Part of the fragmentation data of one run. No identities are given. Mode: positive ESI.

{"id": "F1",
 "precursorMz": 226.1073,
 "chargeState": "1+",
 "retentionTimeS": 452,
 "MZ": [226.1081,208.0973,190.0871,147.0445,112.9675,107.0499,90.0558,60.0455],
 "height": [39,4,4,3,2,5,11,100]}

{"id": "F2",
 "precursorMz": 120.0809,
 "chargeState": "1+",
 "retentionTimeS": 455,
 "MZ": [120.0815,103.0551,102.0923,93.0707,91.0552,74.0610,56.0507],
 "height": [100,15,2,6,2,1,1]}

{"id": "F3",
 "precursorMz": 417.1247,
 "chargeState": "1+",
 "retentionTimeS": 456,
 "MZ": [267.0790,266.0756,175.0437,174.0393,134.0330],
 "height": [4,64,3,100,14]}

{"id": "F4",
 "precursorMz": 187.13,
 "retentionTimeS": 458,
 "MZ": [187.1270,183.0179,169.0974,165.0082,142.0693,130.9387,105.0488,104.9930,88.0225,83.0866,70.0661],
 "height": [100,4,10,7,5,2,2,4,82,12,2]}

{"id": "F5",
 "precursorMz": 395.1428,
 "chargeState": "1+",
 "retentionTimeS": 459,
 "MZ": [245.0974,244.0937,174.0394,113.0548,112.0513],
 "height": [2,39,18,3,100]}

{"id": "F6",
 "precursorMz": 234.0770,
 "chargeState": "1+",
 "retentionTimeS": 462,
 "MZ": [234.0776,217.1077,179.1067,173.0817,144.9935,112.0740,88.0222,86.0973],
 "height": [100,14,2,3,69,17,1,3]}

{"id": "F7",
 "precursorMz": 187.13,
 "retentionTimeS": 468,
 "MZ": [187.1271,144.1387,142.0697,130.9392,105.0488,104.9931,88.0225,83.0864],
 "height": [100,2,8,2,2,49,79,8]}

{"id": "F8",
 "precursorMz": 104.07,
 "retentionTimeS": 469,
 "MZ": [104.0714,60.0819,59.0696,58.0662],
 "height": [24,17,2,100]}

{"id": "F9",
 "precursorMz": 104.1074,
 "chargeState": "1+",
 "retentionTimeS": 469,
 "MZ": [104.1078,60.0819,59.0696,58.0662],
 "height": [99,13,3,100]}

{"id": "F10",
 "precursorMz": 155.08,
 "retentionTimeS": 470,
 "MZ": [155.0820,150.9757,149.9725,137.0715,131.9619,113.9510,110.9881,96.0452,95.0612,69.9620],
 "height": [35,2,100,34,67,2,2,2,24,5]}

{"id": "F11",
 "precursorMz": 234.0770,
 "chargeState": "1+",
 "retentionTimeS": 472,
 "MZ": [234.0778,217.1080,173.0813,144.9935,112.0740,88.0224],
 "height": [100,11,3,71,18,3]}

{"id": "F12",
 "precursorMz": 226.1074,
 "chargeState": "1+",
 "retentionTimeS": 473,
 "MZ": [226.1081,208.0975,190.0869,147.0445,107.0499,90.0558,60.0455,56.0506],
 "height": [39,4,3,4,6,17,100,3]}

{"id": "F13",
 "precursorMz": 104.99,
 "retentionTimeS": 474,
 "MZ": [60.0819,59.0696,58.0663],
 "height": [5,6,100]}

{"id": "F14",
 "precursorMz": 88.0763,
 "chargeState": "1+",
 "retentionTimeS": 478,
 "MZ": [88.0766,72.0818,72.0454,70.0662],
 "height": [100,13,8,23]}

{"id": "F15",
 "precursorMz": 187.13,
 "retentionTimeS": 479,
 "MZ": [187.1270,142.0692,105.0489,104.9931,88.0225,83.0865],
 "height": [100,4,3,32,69,9]}

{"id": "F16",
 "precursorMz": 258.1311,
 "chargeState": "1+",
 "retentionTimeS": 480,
 "MZ": [258.1324,171.0633,158.0818,155.0683,123.1175,58.0664],
 "height": [100,56,4,25,3,4]}

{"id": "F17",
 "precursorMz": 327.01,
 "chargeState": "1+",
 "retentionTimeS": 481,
 "MZ": [327.0091,251.0008,213.1248,174.9928,98.9850],
 "height": [4,21,4,57,100]}

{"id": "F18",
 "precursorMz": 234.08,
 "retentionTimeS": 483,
 "MZ": [234.0777,217.1076,173.0809,144.9935,112.0742,88.0223],
 "height": [100,14,3,68,14,3]}

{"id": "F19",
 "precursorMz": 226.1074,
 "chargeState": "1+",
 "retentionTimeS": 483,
 "MZ": [226.1079,208.0975,190.0867,147.0446,107.0499,90.0558,74.0609,60.0455],
 "height": [36,4,4,3,5,11,2,100]}

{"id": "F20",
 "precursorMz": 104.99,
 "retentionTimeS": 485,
 "MZ": [88.0766,70.0660,60.0819,58.0662],
 "height": [12,7,100,74]}

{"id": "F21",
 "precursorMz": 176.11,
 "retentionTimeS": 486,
 "MZ": [159.0141,158.0903,157.0168,149.0239,140.0798,131.0190,129.1052,128.1015,118.0871],
 "height": [6,2,8,17,3,2,100,2,9]}

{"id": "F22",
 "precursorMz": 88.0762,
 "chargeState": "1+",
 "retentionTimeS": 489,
 "MZ": [88.0765,72.0817,72.0454,71.0695,70.0661],
 "height": [100,12,8,1,25]}

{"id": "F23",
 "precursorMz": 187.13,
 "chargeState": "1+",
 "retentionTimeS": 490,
 "MZ": [187.1270,142.0689,123.0027,104.9931,88.0225,83.0865],
 "height": [100,5,4,17,86,12]}

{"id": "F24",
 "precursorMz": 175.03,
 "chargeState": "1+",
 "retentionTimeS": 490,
 "MZ": [175.0275,158.0199,157.0168,130.0860,130.0401,130.0322,129.1052,129.0220,128.1017,118.0868,98.9849,88.0224],
 "height": [100,1,59,1,3,4,47,17,4,2,3,6]}

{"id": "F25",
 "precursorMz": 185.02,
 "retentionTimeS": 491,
 "MZ": [185.0214,138.9897,125.1082,123.0027,122.0091,121.0057,120.9796,102.9690,85.0294,65.0231,63.0274],
 "height": [13,5,4,100,9,17,6,5,10,5,38]}

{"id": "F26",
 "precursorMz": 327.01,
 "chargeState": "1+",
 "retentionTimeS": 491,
 "MZ": [327.0098,251.0008,174.9927,116.9951,98.9850],
 "height": [3,21,65,3,100]}

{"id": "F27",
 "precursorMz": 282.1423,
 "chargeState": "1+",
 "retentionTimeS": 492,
 "MZ": [282.1429,260.0461,245.3038,241.1183,227.0880,211.1054,200.2024,193.0966,171.0247,169.0595,151.0282,150.0537,116.0711,114.9620,112.0374,86.0607,76.9253,65.8937,60.0456],
 "height": [100,3,1,1,2,7,1,1,7,1,1,2,1,22,5,1,1,1,1]}

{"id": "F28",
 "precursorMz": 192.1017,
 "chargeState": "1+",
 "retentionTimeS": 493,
 "MZ": [192.1026,175.0757,174.0921,162.0919,161.0836,157.0654,147.0810,146.0686,145.0999,145.0654,134.0686,133.0654,117.0702,107.0499,98.0608,68.0506,59.0501],
 "height": [100,3,10,10,2,4,6,1,1,16,1,21,1,7,1,1,1]}

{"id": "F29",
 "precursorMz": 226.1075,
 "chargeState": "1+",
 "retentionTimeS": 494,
 "MZ": [226.1082,208.0973,190.0871,147.0446,107.0499,90.0558,60.0455,56.0506],
 "height": [34,3,3,3,5,10,100,2]}

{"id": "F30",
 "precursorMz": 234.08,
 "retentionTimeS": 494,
 "MZ": [234.0774,217.1078,173.1173,173.0811,144.9935,112.0740,86.0972],
 "height": [100,12,4,2,70,18,3]}

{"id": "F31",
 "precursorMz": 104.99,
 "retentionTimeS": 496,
 "MZ": [88.0767,60.0819,58.0662],
 "height": [7,100,33]}

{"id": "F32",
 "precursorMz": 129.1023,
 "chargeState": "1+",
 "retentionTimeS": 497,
 "MZ": [129.1029,112.1127,112.0879,112.0763,111.0924,94.0660,88.0765,87.0675,86.0723,86.0610,84.0817,84.0453,83.0613,74.0973,72.0817,71.0614,71.0500,70.0662,70.0409,69.0707,60.0567,59.0615],
 "height": [100,2,7,10,8,1,4,15,4,3,24,2,4,2,3,2,1,30,1,2,1,11]}

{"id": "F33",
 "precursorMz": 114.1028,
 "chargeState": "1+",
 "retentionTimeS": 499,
 "MZ": [114.1032,98.0801,98.0610,97.0769,96.0817,96.0645,79.0553,71.0696,71.0614,70.0662,69.0709,68.0504],
 "height": [51,4,3,85,6,4,6,5,40,100,6,2]}

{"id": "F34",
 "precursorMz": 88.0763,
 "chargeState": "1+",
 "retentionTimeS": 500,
 "MZ": [88.0766,72.0818,72.0455,70.0662],
 "height": [100,18,8,24]}

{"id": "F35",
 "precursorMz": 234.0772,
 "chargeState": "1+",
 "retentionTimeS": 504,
 "MZ": [234.0778,217.1076,173.0816,163.0038,144.9936,112.0740],
 "height": [100,6,1,2,69,17]}

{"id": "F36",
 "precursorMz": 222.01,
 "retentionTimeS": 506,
 "MZ": [198.9894,180.9943,180.9795,177.1035,177.0554,176.0237,175.0882,166.0868,159.0170,158.0131,153.0075,150.0589,149.0240,140.0023,134.9970,120.0816,116.9866,98.9762],
 "height": [20,3,24,5,3,12,3,17,2,100,5,16,9,49,51,11,69,67]}

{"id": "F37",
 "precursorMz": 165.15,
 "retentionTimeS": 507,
 "MZ": [161.0470,160.9602,160.0461,149.1310,148.1275,143.0368,142.9501,142.0355,137.0300,133.1282,124.9397,124.0250,121.9760,120.0814,120.0203,119.0196,101.0091,89.1101,88.1068,87.1006,80.9500],
 "height": [3,3,20,4,63,14,3,100,9,2,2,8,6,14,3,32,5,2,61,3,3]}

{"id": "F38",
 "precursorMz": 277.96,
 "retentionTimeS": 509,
 "MZ": [207.0185,203.0916,189.0073,177.0079,170.9973,158.9975,157.0504,149.0241,104.9931,57.0711],
 "height": [2,2,6,3,2,4,11,28,100,4]}

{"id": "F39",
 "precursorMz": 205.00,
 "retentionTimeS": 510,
 "MZ": [189.0746,188.0713,181.9796,163.9690,159.0922,149.0239,146.0606,144.0813,119.9792],
 "height": [4,100,9,16,4,6,21,3,2]}

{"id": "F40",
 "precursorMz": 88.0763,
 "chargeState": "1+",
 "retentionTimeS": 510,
 "MZ": [88.0766,72.0818,72.0455,71.0696,70.0662],
 "height": [100,22,7,1,25]}

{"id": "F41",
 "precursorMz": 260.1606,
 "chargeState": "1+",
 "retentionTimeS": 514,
 "MZ": [260.1614,244.1365,243.1546,243.1346,242.1508,225.1239,220.0452,197.1292,196.1451,147.0770,132.1025,131.1181,130.0505,129.0667,113.0605,101.0720,86.0974,84.0454,83.0612],
 "height": [43,6,4,62,100,5,4,33,5,89,28,2,17,6,2,7,44,8,7]}

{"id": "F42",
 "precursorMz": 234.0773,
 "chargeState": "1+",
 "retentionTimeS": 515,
 "MZ": [234.0779,217.1078,173.0813,163.0043,144.9936,112.0741],
 "height": [100,5,1,1,70,18]}

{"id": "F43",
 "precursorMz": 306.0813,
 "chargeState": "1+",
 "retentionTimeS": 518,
 "MZ": [306.0818,219.1752,201.1241,174.0394,173.1292],
 "height": [72,19,4,100,9]}

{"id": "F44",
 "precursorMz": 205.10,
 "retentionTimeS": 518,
 "MZ": [205.0979,189.0745,188.0714,182.9829,181.9797,164.9725,163.9691,160.0460,159.0923,158.9635,149.0240,146.0607,144.0816,142.0355,140.9533,122.9428,119.9794,116.0535,78.9531,57.0710],
 "height": [3,5,89,3,62,3,100,3,3,3,33,19,3,20,3,3,16,4,3,4]}

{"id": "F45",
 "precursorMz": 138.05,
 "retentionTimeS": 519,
 "MZ": [138.0534,120.0579,62.9266,56.9659],
 "height": [100,5,5,8]}

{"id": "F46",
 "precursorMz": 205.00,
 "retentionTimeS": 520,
 "MZ": [189.0750,188.0714,181.9796,163.9691,159.0924,158.9638,149.0240,146.0606,142.0355,140.9533,138.0555,122.9424,119.9793,116.0536,78.9531,57.0710],
 "height": [3,58,59,100,2,2,30,12,14,3,2,4,17,2,3,4]}

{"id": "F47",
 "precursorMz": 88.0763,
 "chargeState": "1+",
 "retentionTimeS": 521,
 "MZ": [88.0766,72.0818,72.0454,71.0694,70.0662],
 "height": [100,23,9,1,25]}

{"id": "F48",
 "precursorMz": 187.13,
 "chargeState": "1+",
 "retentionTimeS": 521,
 "MZ": [187.1270,146.0605,144.0809,142.0689,105.0491,104.9931,88.0225,83.0865],
 "height": [100,23,2,4,2,43,82,12]}

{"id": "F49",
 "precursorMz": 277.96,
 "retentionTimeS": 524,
 "MZ": [256.0477,254.0319,236.0219,207.0179,189.0080,177.0074,170.9976,158.9973,157.0501,149.0239,104.9931],
 "height": [4,11,8,4,10,5,5,7,10,23,100]}

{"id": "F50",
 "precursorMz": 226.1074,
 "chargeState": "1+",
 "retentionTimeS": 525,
 "MZ": [226.1082,209.1292,208.0977,147.0444,107.0499,90.0558,60.0455],
 "height": [54,11,4,4,7,32,100]}

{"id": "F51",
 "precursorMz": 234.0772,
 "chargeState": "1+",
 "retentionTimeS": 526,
 "MZ": [234.0778,217.1077,163.0041,145.9962,144.9935,112.0740],
 "height": [100,4,2,2,70,18]}

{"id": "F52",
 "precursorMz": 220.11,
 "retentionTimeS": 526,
 "MZ": [220.1064,205.1592,203.1429,176.1166,176.0798,160.0851,146.0693,134.0412,133.0378,117.0430,86.0974],
 "height": [100,9,1,19,4,28,10,1,56,38,4]}

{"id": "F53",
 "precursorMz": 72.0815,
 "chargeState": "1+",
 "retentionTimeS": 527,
 "MZ": [72.0818,57.0584,56.0587,56.0506,55.0554,53.0397],
 "height": [100,24,2,5,77,3]}

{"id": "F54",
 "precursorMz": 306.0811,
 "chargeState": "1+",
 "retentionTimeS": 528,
 "MZ": [306.0817,219.1751,175.0432,174.0392],
 "height": [72,11,3,100]}

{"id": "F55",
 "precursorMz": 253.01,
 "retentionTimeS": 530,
 "MZ": [253.0127,231.0489,230.0697,230.0466,212.0361,197.1172,189.0198,174.9928,171.0092,160.0423,143.0141,133.9646,101.9059,98.9851,97.0263,81.0434,72.0819],
 "height": [100,3,3,72,19,7,18,2,37,2,2,3,2,25,2,4,12]}

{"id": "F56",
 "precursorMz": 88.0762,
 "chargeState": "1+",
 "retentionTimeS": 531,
 "MZ": [88.0766,72.0818,72.0454,70.0662],
 "height": [100,24,7,24]}

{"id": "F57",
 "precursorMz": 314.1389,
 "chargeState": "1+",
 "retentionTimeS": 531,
 "MZ": [309.1341,292.1272,291.1235,289.9519,273.1128,232.9657,210.0656,192.0549,149.0239,92.0584,91.0551],
 "height": [8,7,100,2,21,2,7,9,9,3,19]}

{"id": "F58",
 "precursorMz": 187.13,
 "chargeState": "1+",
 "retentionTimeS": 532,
 "MZ": [187.1270,146.0612,142.0691,104.9931,88.0224,83.0865],
 "height": [100,8,4,37,89,14]}

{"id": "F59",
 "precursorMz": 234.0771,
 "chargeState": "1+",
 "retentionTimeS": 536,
 "MZ": [234.0779,217.1075,216.0547,144.9935,112.0740,72.0817],
 "height": [100,4,2,74,18,3]}

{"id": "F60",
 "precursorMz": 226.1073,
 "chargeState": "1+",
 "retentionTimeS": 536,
 "MZ": [226.1085,208.0983,147.0447,138.9898,114.9623,107.0495,90.0558,60.0455,56.0506],
 "height": [50,4,4,3,4,8,25,100,3]}

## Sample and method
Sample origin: Avena barbata
Mass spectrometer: Q Exactive
Preparation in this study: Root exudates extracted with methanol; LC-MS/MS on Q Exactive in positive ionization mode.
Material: root exudate
Method: positive mode, MS/MS, Q Exactive
Time: 6 weeks
Setting: hydroponic culture
Extract: methanol
Project: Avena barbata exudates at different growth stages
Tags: Plant exudates, LCMS, Avena
Accession: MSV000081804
